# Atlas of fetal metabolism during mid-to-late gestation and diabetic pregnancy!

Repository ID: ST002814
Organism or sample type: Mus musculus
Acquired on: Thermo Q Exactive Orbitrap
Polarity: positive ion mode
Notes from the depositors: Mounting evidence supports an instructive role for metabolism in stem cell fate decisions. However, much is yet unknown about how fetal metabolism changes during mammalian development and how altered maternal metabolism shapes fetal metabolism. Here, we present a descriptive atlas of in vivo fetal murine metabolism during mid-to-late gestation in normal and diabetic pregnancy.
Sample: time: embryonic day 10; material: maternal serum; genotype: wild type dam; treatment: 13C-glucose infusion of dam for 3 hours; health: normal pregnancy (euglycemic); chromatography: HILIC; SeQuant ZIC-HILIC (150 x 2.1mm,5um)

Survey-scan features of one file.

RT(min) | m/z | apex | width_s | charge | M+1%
10.81 | 433.0365 | 1.8e4 | 13 | - | -
10.81 | 269.9756 | 1.7e4 | 20 | - | -
10.81 | 393.9989 | 1.4e4 | 13 | - | -
10.81 | 292.9923 | 1.3e4 | 17 | - | -
10.81 | 523.0697 | 1.3e4 | 17 | - | -
10.81 | 136.0423 | 1.2e4 | 100 | - | -
10.81 | 426.1023 | 1.2e4 | 17 | - | -
10.81 | 235.0025 | 1.2e4 | 17 | - | -
10.81 | 253.9742 | 1.0e4 | 24 | - | -
10.81 | 314.0329 | 9.8e3 | 13 | - | -
10.81 | 622.0046 | 9.0e3 | 13 | - | -
10.81 | 451.0045 | 8.5e3 | 20 | - | -
10.81 | 392.0100 | 8.1e3 | 13 | - | -
10.81 | 157.0127 | 8.0e3 | 20 | - | -
10.81 | 396.9655 | 7.5e3 | 13 | - | -
10.81 | 548.9818 | 6.9e3 | 13 | - | -
10.81 | 291.9573 | 6.3e3 | 24 | - | -
10.81 | 354.2833 | 5.6e3 | 76 | - | -
10.81 | 183.0962 | 5.0e3 | 51 | - | -
10.81 | 220.1768 | 4.9e3 | 73 | - | -
10.81 | 189.1224 | 4.8e3 | 70 | - | -
10.87 | 236.9972 | 1.7e5 | 37 | 1 | 27
10.87 | 402.2248 | 8.0e3 | 14 | - | -
10.87 | 287.0019 | 7.7e3 | 17 | - | -
10.87 | 172.1093 | 4.5e3 | 34 | - | -
10.92 | 213.1201 | 6.7e4 | 17 | - | -
10.92 | 334.9736 | 1.5e4 | 38 | - | -
10.92 | 240.0073 | 1.2e4 | 34 | - | -
10.92 | 448.0840 | 8.4e3 | 45 | - | -
10.92 | 412.9505 | 4.8e3 | 31 | - | -
10.98 | 133.0800 | 4.6e4 | 17 | - | -
10.98 | 133.1145 | 3.2e4 | 17 | - | -
10.98 | 347.1045 | 2.6e4 | 17 | - | -
10.98 | 133.0552 | 2.3e4 | 17 | - | -
10.98 | 133.1371 | 2.2e4 | 21 | - | -
10.98 | 348.1079 | 1.1e4 | 17 | - | -
10.98 | 133.1036 | 8.0e3 | 17 | - | -
10.98 | 467.0638 | 6.5e3 | 14 | - | -
11.04 | 115.0866 | 3.1e5 | 21 | 1 | 8
11.04 | 155.0786 | 2.1e5 | 17 | 1 | 8
11.04 | 163.1072 | 6.7e4 | 24 | - | -
11.04 | 177.0605 | 4.2e4 | 17 | - | -
11.04 | 344.1834 | 3.5e4 | 21 | 1 | 15
11.04 | 177.0865 | 2.6e4 | 21 | - | -
11.04 | 134.0940 | 2.4e4 | 21 | - | -
11.04 | 171.0529 | 1.3e4 | 31 | - | -
11.04 | 70.0657 | 1.3e4 | 17 | - | -
11.04 | 253.0548 | 1.1e4 | 17 | - | -
11.04 | 369.0864 | 9.3e3 | 14 | - | -
11.04 | 357.2480 | 6.9e3 | 21 | - | -
11.09 | 133.0914 | 2.0e4 | 17 | - | -
11.09 | 275.0366 | 1.3e4 | 14 | - | -
11.09 | 185.0888 | 9.9e3 | 21 | - | -
11.09 | 217.0528 | 9.3e3 | 14 | - | -
11.15 | 258.9790 | 1.7e4 | 52 | 1 | 29
11.15 | 356.9552 | 7.9e3 | 55 | - | -
11.27 | 523.9959 | 1.0e4 | 17 | - | -
11.27 | 218.1492 | 7.0e3 | 21 | - | -
11.33 | 189.1340 | 1.5e5 | 25 | 1 | 8
11.33 | 330.0715 | 1.2e4 | 87 | - | -
11.33 | 253.1789 | 5.5e3 | 49 | - | -
11.33 | 124.0391 | 3.6e3 | 38 | - | -
11.39 | 183.1099 | 3.0e5 | 17 | 1 | 7
11.39 | 205.0917 | 9.8e4 | 17 | - | -
11.39 | 130.0860 | 7.2e4 | 21 | - | -
11.39 | 372.2146 | 6.7e4 | 17 | 1 | 14
11.39 | 161.1057 | 6.1e4 | 14 | - | -
11.39 | 281.0861 | 5.2e4 | 21 | - | -
11.39 | 161.1822 | 5.2e4 | 14 | - | -
11.39 | 162.1251 | 4.0e4 | 17 | - | -
11.39 | 161.1350 | 4.0e4 | 17 | - | -
11.39 | 144.1015 | 3.5e4 | 21 | - | -
11.39 | 161.1517 | 3.5e4 | 21 | - | -
11.39 | 161.1209 | 3.4e4 | 17 | - | -
11.39 | 303.0679 | 2.4e4 | 17 | - | -
11.39 | 161.1551 | 1.9e4 | 14 | - | -
11.39 | 375.1357 | 1.9e4 | 17 | - | -
11.39 | 205.1176 | 1.8e4 | 21 | - | -
11.39 | 199.0837 | 1.6e4 | 17 | - | -
11.39 | 245.0839 | 1.5e4 | 17 | - | -
11.39 | 161.1190 | 1.4e4 | 21 | - | -
11.39 | 359.0628 | 1.3e4 | 17 | - | -
11.39 | 221.0654 | 1.2e4 | 14 | - | -
11.39 | 116.1069 | 1.2e4 | 21 | - | -
11.39 | 404.1733 | 1.1e4 | 28 | - | -
11.39 | 161.1133 | 1.1e4 | 17 | - | -
11.39 | 196.1173 | 1.1e4 | 39 | - | -
11.39 | 212.1338 | 6.1e3 | 48 | - | -
11.39 | 194.1381 | 5.9e3 | 73 | - | -
11.39 | 226.0967 | 5.8e3 | 76 | - | -
11.39 | 492.9862 | 5.7e3 | 56 | - | -
11.39 | 154.0857 | 4.8e3 | 76 | - | -
11.39 | 190.1432 | 4.8e3 | 73 | - | -
11.39 | 201.1115 | 4.7e3 | 73 | - | -
11.39 | 300.2003 | 3.9e3 | 56 | - | -
11.39 | 225.1225 | 3.6e3 | 28 | - | -
11.44 | 161.1224 | 3.3e4 | 17 | - | -
11.44 | 161.0720 | 3.1e4 | 17 | - | -
11.44 | 354.0345 | 1.3e4 | 53 | - | -
11.44 | 157.1696 | 9.8e3 | 56 | - | -
11.44 | 161.1166 | 7.7e3 | 17 | - | -
11.44 | 216.0657 | 6.0e3 | 49 | - | -
11.44 | 377.0610 | 5.7e3 | 14 | - | -
11.44 | 212.1117 | 5.4e3 | 32 | - | -
11.44 | 186.1232 | 4.7e3 | 39 | - | -
11.44 | 106.9716 | 4.3e3 | 42 | - | -
11.44 | 164.1357 | 4.2e3 | 32 | - | -
11.44 | 415.2094 | 4.0e3 | 53 | - | -
11.44 | 249.1952 | 3.9e3 | 28 | - | -
11.44 | 232.1175 | 3.9e3 | 39 | - | -
11.44 | 288.2520 | 3.5e3 | 32 | - | -
11.50 | 240.9240 | 1.2e4 | 46 | - | -
11.50 | 276.9195 | 6.0e3 | 46 | - | -
11.50 | 208.0882 | 5.7e3 | 28 | - | -
11.50 | 182.0929 | 5.5e3 | 69 | - | -
11.50 | 212.0732 | 5.4e3 | 25 | - | -
11.50 | 207.1234 | 5.4e3 | 80 | - | -
11.50 | 115.0754 | 5.2e3 | 53 | - | -
11.50 | 117.0698 | 5.1e3 | 42 | - | -
11.50 | 171.1200 | 4.9e3 | 73 | - | -
11.50 | 164.9200 | 4.7e3 | 43 | - | -
11.50 | 251.9772 | 4.6e3 | 42 | - | -
11.50 | 91.0538 | 4.1e3 | 66 | - | -
11.50 | 113.0710 | 4.0e3 | 60 | - | -
11.50 | 246.2420 | 3.8e3 | 35 | - | -
11.50 | 254.9379 | 3.8e3 | 28 | - | -
11.56 | 177.1017 | 2.1e5 | 39 | 1 | 9
11.56 | 160.0752 | 1.7e5 | 43 | 1 | 11
11.56 | 250.0370 | 2.5e4 | 25 | 1 | 24
11.56 | 158.9216 | 1.8e4 | 53 | - | -
11.56 | 202.0679 | 1.6e4 | 42 | - | -
11.56 | 262.9059 | 1.2e4 | 46 | - | -
11.56 | 242.9063 | 9.9e3 | 42 | - | -
11.56 | 272.0190 | 7.8e3 | 18 | - | -
11.56 | 273.9590 | 6.5e3 | 42 | - | -
11.56 | 370.9806 | 5.3e3 | 21 | - | -
11.56 | 236.1119 | 4.4e3 | 56 | - | -
11.56 | 404.8630 | 3.4e3 | 18 | - | -
11.56 | 373.9447 | 3.4e3 | 14 | - | -
11.62 | 142.9477 | 1.4e5 | 50 | - | -
11.62 | 164.9295 | 5.3e4 | 46 | - | -
11.62 | 193.0941 | 4.1e4 | 53 | - | -
11.62 | 220.9245 | 3.9e4 | 46 | - | -
11.62 | 256.0580 | 2.0e4 | 46 | - | -
11.62 | 261.1199 | 1.7e4 | 50 | - | -
11.62 | 319.1597 | 1.1e4 | 25 | - | -
11.62 | 160.1076 | 1.1e4 | 18 | - | -
11.62 | 209.0680 | 8.6e3 | 73 | - | -
11.62 | 300.8906 | 8.6e3 | 46 | - | -
11.62 | 184.9194 | 7.0e3 | 35 | - | -
11.62 | 203.1497 | 6.8e3 | 14 | - | -
11.62 | 203.0521 | 5.8e3 | 32 | - | -
11.62 | 351.9359 | 5.7e3 | 42 | - | -
11.62 | 183.9740 | 5.7e3 | 42 | - | -
11.62 | 78.9561 | 5.1e3 | 50 | - | -
11.62 | 118.0515 | 4.5e3 | 32 | - | -
11.62 | 340.8826 | 4.4e3 | 32 | - | -
11.62 | 454.8676 | 3.5e3 | 18 | - | -
11.62 | 346.0187 | 3.4e3 | 18 | - | -
11.62 | 474.8916 | 3.1e3 | 15 | - | -
11.68 | 128.9533 | 5.9e4 | 42 | - | -
11.68 | 144.9270 | 3.3e4 | 46 | - | -
11.68 | 168.9455 | 2.2e4 | 42 | - | -
11.68 | 391.9589 | 1.4e4 | 42 | - | -
11.68 | 297.9598 | 1.3e4 | 42 | - | -
11.68 | 375.9366 | 1.0e4 | 39 | - | -
11.68 | 380.8927 | 9.4e3 | 35 | - | -
11.68 | 212.0324 | 9.3e3 | 39 | - | -
11.68 | 353.0252 | 9.3e3 | 53 | - | -
11.68 | 186.9114 | 8.2e3 | 39 | - | -
11.68 | 166.9744 | 7.4e3 | 50 | - | -
11.68 | 324.8977 | 7.2e3 | 35 | - | -
11.68 | 346.9806 | 6.8e3 | 42 | - | -
11.68 | 246.9210 | 6.8e3 | 21 | - | -
11.68 | 280.9341 | 6.5e3 | 42 | - | -
11.68 | 171.0882 | 6.4e3 | 83 | - | -
11.68 | 274.9930 | 6.3e3 | 46 | - | -
11.68 | 140.9587 | 6.2e3 | 35 | - | -
11.68 | 434.0368 | 6.2e3 | 28 | - | -
11.68 | 320.9262 | 6.1e3 | 39 | - | -
11.68 | 236.8983 | 5.7e3 | 42 | - | -
11.68 | 219.9823 | 5.5e3 | 42 | - | -
11.68 | 374.9020 | 4.7e3 | 21 | - | -
11.68 | 298.9013 | 4.7e3 | 35 | - | -
11.68 | 300.9274 | 4.6e3 | 25 | - | -
11.68 | 202.1066 | 4.5e3 | 15 | - | -
11.68 | 378.8999 | 4.4e3 | 18 | - | -
11.68 | 218.9355 | 4.3e3 | 32 | - | -
11.74 | 400.8858 | 1.7e4 | 32 | - | -
11.74 | 322.9087 | 1.5e4 | 28 | - | -
11.74 | 313.9819 | 1.2e4 | 42 | - | -
11.74 | 180.9033 | 1.2e4 | 42 | - | -
11.74 | 197.0163 | 1.2e4 | 56 | - | -
11.74 | 318.9374 | 1.0e4 | 39 | - | -
11.74 | 402.8739 | 1.0e4 | 32 | - | -
11.74 | 302.9159 | 8.9e3 | 32 | - | -
11.74 | 198.0003 | 8.3e3 | 53 | - | -
11.74 | 215.0758 | 6.0e3 | 42 | - | -
11.74 | 295.9717 | 5.8e3 | 39 | - | -
11.74 | 174.1484 | 3.8e3 | 15 | - | -
11.74 | 216.1588 | 3.3e3 | 21 | - | -
11.80 | 396.9144 | 1.6e4 | 39 | - | -
11.80 | 244.9319 | 8.6e3 | 28 | - | -
11.80 | 250.9932 | 5.9e3 | 53 | - | -
11.80 | 238.0911 | 5.4e3 | 14 | - | -
11.80 | 262.9424 | 4.3e3 | 14 | - | -
11.86 | 284.1956 | 4.7e4 | 28 | - | -
11.86 | 428.2735 | 1.2e4 | 25 | - | -
11.86 | 325.1589 | 1.1e4 | 18 | - | -
11.86 | 151.0862 | 4.1e3 | 73 | - | -
11.92 | 231.0683 | 4.6e4 | 17 | - | -
11.92 | 84.0807 | 4.2e4 | 14 | - | -
11.98 | 257.1520 | 1.3e5 | 31 | 1 | 10
11.98 | 289.0522 | 4.5e4 | 38 | - | -
11.98 | 260.1705 | 2.1e4 | 21 | - | -
11.98 | 311.0340 | 1.6e4 | 38 | - | -
12.03 | 147.1050 | 2.7e5 | 21 | - | -
12.03 | 267.0704 | 6.6e4 | 31 | - | -
12.03 | 246.1802 | 5.4e4 | 24 | - | -
12.03 | 130.1018 | 3.5e4 | 20 | - | -
12.03 | 380.1805 | 2.8e4 | 24 | - | -
12.03 | 402.1628 | 2.4e4 | 31 | - | -
12.03 | 204.1335 | 2.3e4 | 21 | - | -
12.03 | 345.0473 | 2.0e4 | 34 | - | -
12.03 | 169.0865 | 1.8e4 | 27 | - | -
12.03 | 457.1389 | 1.7e4 | 21 | - | -
12.03 | 439.2012 | 1.5e4 | 21 | - | -
12.03 | 157.1218 | 1.4e4 | 318 | - | -
12.03 | 525.0089 | 1.3e4 | 27 | - | -
12.03 | 130.0492 | 1.1e4 | 17 | - | -
12.03 | 138.0546 | 1.0e4 | 34 | - | -
12.03 | 218.1379 | 8.1e3 | 73 | - | -
12.09 | 147.0918 | 3.9e5 | 27 | 1 | 7
12.09 | 147.1184 | 3.7e5 | 20 | - | -
12.09 | 147.1074 | 3.5e5 | 17 | - | -
12.09 | 337.1805 | 2.5e5 | 24 | 1 | 14
12.09 | 185.0680 | 2.2e5 | 24 | 1 | 7
12.09 | 129.1019 | 1.7e5 | 20 | - | -
12.09 | 147.0672 | 1.6e5 | 20 | - | -
12.09 | 147.0874 | 1.5e5 | 17 | - | -
12.09 | 147.1201 | 1.5e5 | 20 | - | -
12.09 | 359.1624 | 1.1e5 | 24 | 1 | 13
12.09 | 147.1359 | 1.0e5 | 24 | - | -
12.09 | 147.1030 | 9.6e4 | 20 | - | -
12.09 | 147.0971 | 8.4e4 | 17 | - | -
12.09 | 147.1008 | 7.1e4 | 24 | - | -
12.09 | 207.0498 | 5.6e4 | 31 | - | -
12.09 | 435.1572 | 4.1e4 | 24 | - | -
12.09 | 447.0318 | 3.8e4 | 27 | - | -
12.09 | 130.0462 | 3.5e4 | 17 | - | -
12.09 | 483.2858 | 3.4e4 | 17 | - | -
12.09 | 130.1249 | 3.4e4 | 20 | - | -
12.09 | 361.1199 | 3.3e4 | 31 | 1 | 37
12.09 | 112.0756 | 2.7e4 | 24 | - | -
12.09 | 130.0686 | 2.5e4 | 17 | - | -
12.09 | 397.1903 | 2.4e4 | 14 | - | -
12.09 | 631.3662 | 2.3e4 | 13 | - | -
12.09 | 335.1852 | 1.9e4 | 17 | - | -
12.09 | 293.0827 | 1.8e4 | 13 | - | -
12.09 | 293.2714 | 1.8e4 | 17 | - | -
12.09 | 385.2425 | 1.3e4 | 20 | - | -
12.09 | 269.0959 | 9.9e3 | 13 | - | -
12.09 | 193.1329 | 9.7e3 | 362 | - | -
12.09 | 447.3449 | 8.6e3 | 294 | - | -
12.09 | 146.1172 | 8.5e3 | 48 | - | -
12.09 | 136.0613 | 8.4e3 | 128 | - | -
12.15 | 191.1018 | 3.7e5 | 20 | 1 | 7
12.15 | 84.0811 | 2.2e5 | 17 | - | -
12.15 | 475.1674 | 6.1e4 | 20 | - | -
12.15 | 413.1626 | 3.8e4 | 24 | - | -
12.15 | 340.1883 | 3.1e4 | 20 | - | -
12.15 | 207.0913 | 3.0e4 | 27 | - | -
12.15 | 413.1751 | 3.0e4 | 21 | - | -
12.15 | 505.2678 | 2.9e4 | 17 | - | -
12.15 | 463.2797 | 2.7e4 | 17 | - | -
12.15 | 273.0671 | 2.4e4 | 27 | - | -
12.15 | 527.2487 | 2.3e4 | 24 | - | -
12.15 | 493.1775 | 2.2e4 | 14 | - | -
12.15 | 515.1601 | 2.1e4 | 14 | - | -
12.15 | 555.1331 | 2.0e4 | 20 | - | -
12.15 | 74.0236 | 1.9e4 | 20 | - | -
12.15 | 131.0830 | 1.9e4 | 14 | - | -
12.15 | 391.1834 | 1.6e4 | 17 | - | -
12.15 | 170.0909 | 1.5e4 | 24 | - | -
12.15 | 581.2481 | 1.5e4 | 14 | - | -
12.15 | 353.1544 | 1.4e4 | 13 | - | -
12.15 | 501.1637 | 1.4e4 | 20 | - | -
12.15 | 615.1183 | 1.3e4 | 17 | - | -
12.15 | 212.0734 | 1.1e4 | 17 | - | -
12.15 | 111.0917 | 9.8e3 | 20 | - | -
12.15 | 129.0907 | 8.7e3 | 31 | - | -
12.15 | 274.2727 | 8.5e3 | 80 | - | -
12.20 | 147.1170 | 1.8e5 | 24 | - | -
12.20 | 174.1231 | 7.3e4 | 20 | - | -
12.20 | 147.1395 | 2.6e4 | 27 | - | -
12.20 | 317.2168 | 2.6e4 | 27 | - | -
12.20 | 225.0893 | 1.8e4 | 27 | - | -
12.20 | 351.0439 | 1.7e4 | 31 | - | -
12.20 | 452.3198 | 1.3e4 | 139 | - | -
12.20 | 291.0776 | 1.1e4 | 20 | - | -
12.20 | 368.0584 | 9.7e3 | 31 | - | -
12.20 | 113.0596 | 8.9e3 | 48 | - | -
12.20 | 158.0959 | 8.7e3 | 121 | - | -
12.20 | 150.0263 | 6.7e3 | 38 | - | -
12.26 | 147.1584 | 2.3e5 | 27 | - | -
12.26 | 173.1087 | 5.3e4 | 31 | - | -
12.26 | 369.0544 | 4.8e4 | 31 | - | -
12.26 | 347.0726 | 2.8e4 | 27 | - | -
12.26 | 152.1276 | 2.7e4 | 285 | - | -
12.26 | 469.0135 | 2.1e4 | 38 | - | -
12.26 | 416.0262 | 1.6e4 | 34 | - | -
12.26 | 285.0680 | 1.5e4 | 34 | - | -
12.26 | 195.0909 | 1.4e4 | 27 | - | -
12.26 | 551.0046 | 1.3e4 | 31 | - | -
12.26 | 385.0275 | 1.2e4 | 31 | - | -
12.26 | 449.0202 | 1.0e4 | 31 | - | -
12.32 | 363.0448 | 2.4e4 | 38 | - | -
12.32 | 431.0099 | 1.4e4 | 34 | - | -
12.37 | 244.1897 | 9.5e3 | 17 | - | -
12.43 | 217.0221 | 1.0e4 | 14 | - | -
12.54 | 175.0587 | 2.9e5 | 17 | 1 | 12
12.54 | 175.1099 | 2.5e5 | 17 | - | -
12.54 | 175.1023 | 5.0e4 | 21 | - | -
12.54 | 343.2050 | 1.8e4 | 13 | - | -
12.54 | 227.2110 | 1.2e4 | 244 | - | -
12.54 | 114.0549 | 1.1e4 | 48 | - | -
12.54 | 257.1677 | 1.1e4 | 234 | - | -
12.54 | 212.1353 | 9.7e3 | 140 | - | -
12.54 | 185.1164 | 9.5e3 | 17 | - | -
12.54 | 201.1589 | 9.1e3 | 248 | - | -
12.60 | 175.1418 | 3.1e5 | 17 | 1 | 10
12.60 | 175.0930 | 3.1e5 | 27 | 1 | 9
12.60 | 175.1077 | 9.8e4 | 17 | - | -
12.60 | 175.1485 | 8.8e4 | 27 | - | -
12.60 | 213.0739 | 6.4e4 | 20 | - | -
12.60 | 70.0649 | 5.1e4 | 17 | - | -
12.60 | 175.1337 | 4.3e4 | 14 | - | -
12.60 | 179.1313 | 3.7e4 | 20 | - | -
12.60 | 375.0787 | 1.5e4 | 17 | - | -
12.60 | 189.1471 | 1.4e4 | 48 | - | -
12.60 | 313.0738 | 1.3e4 | 20 | - | -
12.60 | 141.0906 | 1.3e4 | 379 | - | -
12.60 | 186.1116 | 1.0e4 | 241 | - | -
12.60 | 166.0858 | 9.9e3 | 251 | - | -
12.60 | 392.2857 | 8.1e3 | 248 | - | -
12.60 | 200.1638 | 6.8e3 | 24 | - | -
12.60 | 194.1381 | 6.7e3 | 241 | - | -
12.66 | 349.2290 | 2.6e5 | 13 | 1 | 19
12.66 | 386.2050 | 2.2e5 | 20 | 1 | 16
12.66 | 219.0819 | 2.2e5 | 20 | 1 | 9
12.66 | 371.2108 | 2.0e5 | 13 | 1 | 16
12.66 | 158.0919 | 1.7e5 | 20 | 1 | 11
12.66 | 178.1283 | 1.5e5 | 20 | - | -
12.66 | 219.1079 | 1.2e5 | 20 | 1 | 12
12.66 | 295.0764 | 5.8e4 | 20 | - | -
12.66 | 393.1925 | 4.7e4 | 13 | - | -
12.66 | 201.1150 | 3.9e4 | 20 | - | -
12.66 | 130.0971 | 3.6e4 | 20 | - | -
12.66 | 179.0898 | 3.2e4 | 20 | - | -
12.66 | 235.0556 | 3.1e4 | 20 | - | -
12.66 | 408.1869 | 2.4e4 | 17 | - | -
12.66 | 253.0952 | 2.4e4 | 27 | - | -
12.66 | 180.1587 | 2.2e4 | 317 | - | -
12.66 | 212.1027 | 2.1e4 | 93 | - | -
12.66 | 391.0510 | 2.1e4 | 20 | - | -
12.66 | 223.0958 | 2.0e4 | 38 | - | -
12.66 | 235.0972 | 2.0e4 | 17 | - | -
12.66 | 157.1079 | 1.6e4 | 20 | - | -
12.66 | 200.1182 | 1.5e4 | 17 | - | -
12.66 | 180.0736 | 1.5e4 | 13 | - | -
12.66 | 365.1868 | 1.4e4 | 14 | - | -
12.66 | 190.0492 | 1.3e4 | 375 | - | -
12.66 | 169.1330 | 1.2e4 | 311 | - | -
12.66 | 73.0632 | 1.2e4 | 17 | - | -
12.66 | 220.1814 | 8.7e3 | 321 | - | -
12.66 | 401.2460 | 8.5e3 | 365 | - | -
12.66 | 365.2053 | 8.3e3 | 265 | - | -
12.66 | 184.1328 | 7.2e3 | 238 | - | -
12.66 | 181.0893 | 7.2e3 | 192 | - | -
12.66 | 180.1012 | 6.9e3 | 227 | - | -
12.66 | 192.1668 | 6.5e3 | 224 | - | -
12.72 | 175.1437 | 3.3e5 | 17 | 1 | 9
12.72 | 175.1789 | 3.2e5 | 17 | 1 | 10
12.72 | 175.0961 | 8.2e4 | 24 | - | -
12.72 | 212.1266 | 3.6e4 | 111 | - | -
12.72 | 144.9817 | 2.9e4 | 317 | - | -
12.72 | 176.0582 | 2.9e4 | 28 | - | -
12.72 | 212.1048 | 2.7e4 | 114 | - | -
12.72 | 317.0584 | 2.7e4 | 20 | - | -
12.72 | 259.0743 | 2.6e4 | 20 | - | -
12.72 | 475.0371 | 1.9e4 | 20 | - | -
12.72 | 146.9799 | 1.6e4 | 279 | - | -
12.72 | 168.1225 | 1.2e4 | 255 | - | -
12.77 | 175.1041 | 6.4e4 | 28 | - | -
12.77 | 175.1362 | 5.2e4 | 24 | - | -
12.77 | 179.0631 | 2.7e4 | 398 | - | -
12.77 | 150.1120 | 1.1e4 | 255 | - | -
12.77 | 248.1690 | 9.1e3 | 210 | - | -
12.77 | 200.1830 | 9.0e3 | 55 | - | -
12.77 | 160.1327 | 8.7e3 | 244 | - | -
